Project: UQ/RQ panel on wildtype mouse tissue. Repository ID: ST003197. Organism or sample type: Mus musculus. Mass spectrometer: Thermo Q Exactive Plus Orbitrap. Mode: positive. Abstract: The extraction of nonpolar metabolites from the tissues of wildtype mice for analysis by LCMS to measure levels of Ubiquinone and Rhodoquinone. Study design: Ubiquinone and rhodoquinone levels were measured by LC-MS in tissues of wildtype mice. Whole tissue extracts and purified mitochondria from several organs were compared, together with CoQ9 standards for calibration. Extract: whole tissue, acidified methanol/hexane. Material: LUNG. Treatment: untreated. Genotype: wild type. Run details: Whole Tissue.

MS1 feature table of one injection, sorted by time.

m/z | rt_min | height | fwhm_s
890.641 | 9.39 | 2.2e4 | 1
971.736 | 9.39 | 2.2e4 | 7
600.612 | 9.39 | 2.0e4 | 7
601.514 | 9.39 | 2.0e4 | 10
743.433 | 9.40 | 3.3e4 | 5
792.552 | 9.40 | 3.2e4 | 2
759.578 | 9.40 | 3.0e4 | 16
969.716 | 9.40 | 2.6e4 | 3
862.495 | 9.40 | 2.0e4 | 3
903.599 | 9.40 | 2.0e4 | 2
818.451 | 9.40 | 5.3e4 | 21
841.682 | 9.40 | 4.8e4 | 6
889.661 | 9.40 | 4.6e4 | 14
949.668 | 9.40 | 4.4e4 | 9
866.698 | 9.40 | 4.4e4 | 35
924.778 | 9.40 | 4.2e4 | 6
639.335 | 9.40 | 4.1e4 | 3
899.715 | 9.40 | 3.9e4 | 3
967.657 | 9.40 | 3.8e4 | 17
679.462 | 9.40 | 3.6e4 | 16
872.747 | 9.40 | 3.2e4 | 5
635.415 | 9.40 | 3.2e4 | 8
829.623 | 9.40 | 3.1e4 | 7
906.660 | 9.40 | 3.0e4 | 4
827.603 | 9.40 | 2.8e4 | 6
947.734 | 9.40 | 2.6e4 | 1
955.731 | 9.40 | 2.5e4 | 6
995.670 | 9.40 | 2.5e4 | 1
757.593 | 9.40 | 2.4e4 | 2
688.396 | 9.40 | 2.3e4 | 9
705.497 | 9.40 | 2.3e4 | 2
796.644 | 9.40 | 2.2e4 | 6
758.446 | 9.40 | 2.1e4 | 1
963.728 | 9.40 | 2.1e4 | 1
755.561 | 9.40 | 2.0e4 | 2
789.535 | 9.40 | 2.0e4 | 1
930.698 | 9.40 | 2.0e4 | 1
945.731 | 9.40 | 3.7e4 | 23
677.475 | 9.40 | 3.3e4 | 6
901.694 | 9.40 | 3.1e4 | 4
748.532 | 9.40 | 2.6e4 | 16
830.643 | 9.40 | 2.4e4 | 7
648.460 | 9.40 | 2.2e4 | 9
723.485 | 9.40 | 2.1e4 | 2
683.378 | 9.40 | 3.2e4 | 16
950.667 | 9.41 | 2.8e4 | 5
968.677 | 9.41 | 2.2e4 | 1
679.468 | 9.42 | 3.0e4 | 1
901.683 | 9.42 | 2.9e4 | 2
952.692 | 9.42 | 2.8e4 | 2
621.422 | 9.42 | 4.3e4 | 1
872.731 | 9.42 | 2.7e4 | 1
856.647 | 9.42 | 2.5e4 | 2
833.574 | 9.42 | 2.0e4 | 1
957.712 | 9.42 | 2.0e4 | 6
993.663 | 9.42 | 2.0e4 | 2
930.708 | 9.43 | 2.5e4 | 4
963.725 | 9.44 | 2.3e4 | 2
899.730 | 9.44 | 4.3e4 | 2
900.670 | 9.44 | 2.5e4 | 2
672.536 | 9.44 | 2.0e4 | 4
925.718 | 9.44 | 4.9e4 | 1
803.606 | 9.44 | 3.0e4 | 25
947.726 | 9.44 | 2.8e4 | 1
833.561 | 9.44 | 2.3e4 | 2
961.715 | 9.44 | 2.2e4 | 7
666.456 | 9.44 | 2.1e4 | 4
828.612 | 9.44 | 2.0e4 | 1
810.553 | 9.44 | 2.0e4 | 2
737.553 | 9.44 | 2.7e4 | 2
813.619 | 9.45 | 3.7e4 | 9
811.570 | 9.45 | 2.3e4 | 2
675.501 | 9.45 | 2.1e4 | 2
901.684 | 9.45 | 2.4e4 | 1
701.406 | 9.46 | 3.1e4 | 3
952.697 | 9.46 | 2.8e4 | 5
906.647 | 9.46 | 2.3e4 | 1
923.634 | 9.46 | 3.1e4 | 1
942.728 | 9.46 | 2.9e4 | 4
902.690 | 9.46 | 2.8e4 | 7
633.448 | 9.46 | 2.2e4 | 6
847.638 | 9.46 | 2.1e4 | 2
961.728 | 9.46 | 2.0e4 | 1
621.435 | 9.46 | 4.6e4 | 4
926.692 | 9.46 | 3.7e4 | 2
845.621 | 9.46 | 3.2e4 | 17
827.609 | 9.46 | 3.1e4 | 2
840.681 | 9.46 | 2.8e4 | 14
707.473 | 9.46 | 2.8e4 | 11
793.547 | 9.46 | 2.7e4 | 1
800.577 | 9.46 | 2.5e4 | 12
673.497 | 9.46 | 2.3e4 | 2
788.596 | 9.46 | 2.2e4 | 5
888.750 | 9.46 | 2.1e4 | 4
890.646 | 9.46 | 2.0e4 | 3
855.645 | 9.46 | 4.3e4 | 31
929.702 | 9.46 | 3.8e4 | 16
802.602 | 9.46 | 3.0e4 | 11
968.654 | 9.46 | 2.4e4 | 4
825.592 | 9.46 | 2.1e4 | 1
954.724 | 9.46 | 2.1e4 | 3
796.535 | 9.47 | 2.4e4 | 22
757.590 | 9.47 | 2.2e4 | 3
733.541 | 9.47 | 2.0e4 | 2
639.335 | 9.47 | 3.9e4 | 1
969.718 | 9.47 | 2.4e4 | 4
751.500 | 9.47 | 2.0e4 | 4
688.520 | 9.47 | 2.4e4 | 12
600.472 | 9.47 | 2.0e4 | 10
716.546 | 9.47 | 2.0e4 | 1
924.746 | 9.49 | 4.2e4 | 4
647.474 | 9.49 | 4.0e4 | 11
679.456 | 9.49 | 3.8e4 | 1
947.729 | 9.49 | 3.1e4 | 4
916.692 | 9.49 | 3.0e4 | 7
811.588 | 9.49 | 3.0e4 | 3
759.581 | 9.49 | 2.9e4 | 5
954.734 | 9.49 | 2.6e4 | 4
955.728 | 9.49 | 2.5e4 | 3
671.467 | 9.49 | 2.3e4 | 6
862.631 | 9.49 | 2.3e4 | 10
977.699 | 9.49 | 2.2e4 | 7
755.547 | 9.49 | 2.2e4 | 1
612.355 | 9.49 | 2.1e4 | 21
800.576 | 9.49 | 2.1e4 | 5
838.603 | 9.49 | 2.0e4 | 4
877.590 | 9.49 | 2.0e4 | 1
963.738 | 9.49 | 2.2e4 | 4
731.540 | 9.50 | 3.8e4 | 13
950.663 | 9.50 | 2.9e4 | 7
649.432 | 9.50 | 4.8e4 | 2
941.721 | 9.50 | 4.3e4 | 2
899.704 | 9.50 | 4.3e4 | 1
743.420 | 9.50 | 3.5e4 | 13
626.584 | 9.50 | 3.2e4 | 14
839.660 | 9.50 | 3.0e4 | 10
820.606 | 9.50 | 2.8e4 | 2
635.420 | 9.50 | 2.7e4 | 2
955.735 | 9.50 | 2.6e4 | 3
993.672 | 9.50 | 2.5e4 | 7
971.748 | 9.50 | 2.3e4 | 5
965.717 | 9.50 | 2.2e4 | 1
797.546 | 9.50 | 2.1e4 | 3
929.689 | 9.50 | 3.0e4 | 2
853.589 | 9.50 | 2.0e4 | 2
679.466 | 9.51 | 2.8e4 | 2
753.491 | 9.51 | 2.6e4 | 9
969.729 | 9.51 | 2.4e4 | 2
648.474 | 9.51 | 2.2e4 | 2
856.663 | 9.51 | 2.2e4 | 1
721.489 | 9.51 | 2.3e4 | 12
647.460 | 9.51 | 3.5e4 | 2
809.551 | 9.51 | 2.0e4 | 3
928.714 | 9.53 | 3.8e4 | 11
932.685 | 9.53 | 3.2e4 | 14
861.635 | 9.53 | 3.1e4 | 10
827.608 | 9.53 | 2.4e4 | 5
925.702 | 9.53 | 5.0e4 | 2
639.351 | 9.53 | 3.9e4 | 5
901.693 | 9.53 | 3.1e4 | 10
842.687 | 9.53 | 2.6e4 | 2
963.737 | 9.53 | 2.5e4 | 1
673.494 | 9.53 | 2.4e4 | 3
751.501 | 9.53 | 2.3e4 | 3
847.636 | 9.53 | 2.2e4 | 2
977.709 | 9.53 | 2.0e4 | 3
658.509 | 9.53 | 2.0e4 | 11
644.492 | 9.54 | 2.5e4 | 5
950.675 | 9.54 | 2.6e4 | 4
953.719 | 9.54 | 3.8e4 | 30
847.626 | 9.54 | 2.9e4 | 11
965.718 | 9.54 | 2.4e4 | 2
959.712 | 9.54 | 2.2e4 | 14
900.664 | 9.54 | 2.2e4 | 3
961.714 | 9.54 | 2.2e4 | 6
638.607 | 9.54 | 2.2e4 | 7
903.715 | 9.54 | 2.1e4 | 3
942.731 | 9.55 | 2.3e4 | 5
969.718 | 9.55 | 2.2e4 | 2
688.518 | 9.55 | 2.0e4 | 3
621.418 | 9.55 | 4.5e4 | 2
899.711 | 9.55 | 3.6e4 | 1
930.715 | 9.55 | 2.2e4 | 3
903.618 | 9.55 | 2.0e4 | 3
677.475 | 9.56 | 3.4e4 | 14
916.699 | 9.56 | 2.6e4 | 5
757.570 | 9.56 | 2.4e4 | 17
839.652 | 9.56 | 3.7e4 | 3
673.489 | 9.56 | 2.9e4 | 3
872.745 | 9.56 | 2.7e4 | 3
811.565 | 9.56 | 2.3e4 | 2
799.575 | 9.57 | 4.5e4 | 15
813.620 | 9.57 | 3.4e4 | 4
930.696 | 9.57 | 2.3e4 | 1
675.500 | 9.57 | 2.2e4 | 2
786.587 | 9.57 | 2.1e4 | 3
810.545 | 9.57 | 2.1e4 | 8
749.534 | 9.57 | 2.1e4 | 1
851.582 | 9.57 | 2.1e4 | 3
853.595 | 9.57 | 2.0e4 | 2
